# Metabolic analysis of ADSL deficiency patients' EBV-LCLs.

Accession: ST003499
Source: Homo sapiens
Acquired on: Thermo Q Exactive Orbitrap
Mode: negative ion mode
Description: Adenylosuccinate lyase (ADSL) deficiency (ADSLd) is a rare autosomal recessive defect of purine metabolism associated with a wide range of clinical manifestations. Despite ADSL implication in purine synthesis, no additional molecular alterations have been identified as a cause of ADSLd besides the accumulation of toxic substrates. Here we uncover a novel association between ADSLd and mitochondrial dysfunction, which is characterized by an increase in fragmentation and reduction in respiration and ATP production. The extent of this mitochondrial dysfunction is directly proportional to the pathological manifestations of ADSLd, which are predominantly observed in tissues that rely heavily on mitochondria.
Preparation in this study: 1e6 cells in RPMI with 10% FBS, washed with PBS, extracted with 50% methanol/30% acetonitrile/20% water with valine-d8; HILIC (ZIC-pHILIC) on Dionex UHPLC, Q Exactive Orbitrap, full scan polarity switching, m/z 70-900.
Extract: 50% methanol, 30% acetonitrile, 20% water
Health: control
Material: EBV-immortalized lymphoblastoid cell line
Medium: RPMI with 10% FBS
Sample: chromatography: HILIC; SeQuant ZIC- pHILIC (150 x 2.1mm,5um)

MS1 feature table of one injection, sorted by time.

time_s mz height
664 130.051 6.2e5
664 95.962 3.6e5
664 96.977 3.0e5
664 359.061 1.6e5
664 382.551 1.6e5
664 176.817 1.2e5
664 213.017 1.1e5
664 219.186 1.0e5
664 470.116 9.5e4
664 489.143 8.3e4
664 108.046 7.0e4
664 94.985 6.7e4
664 227.129 6.3e4
665 315.097 6.2e5
665 337.079 4.1e5
665 180.989 1.3e5
665 132.073 1.1e5
665 94.993 9.8e4
665 93.019 7.3e4
665 156.030 6.7e4
665 260.036 6.7e4
665 85.013 6.3e4
667 90.971 6.6e5
667 225.065 3.4e5
667 200.069 2.4e5
667 322.037 1.5e5
667 520.145 1.5e5
667 273.038 1.5e5
667 113.061 1.1e5
667 131.987 1.1e5
667 242.080 9.3e4
667 155.108 8.1e4
667 139.023 7.9e4
667 542.127 7.8e4
667 337.094 6.1e4
668 168.043 7.5e5
668 280.036 5.2e5
668 180.952 3.8e5
668 427.126 3.7e5
668 226.049 3.3e5
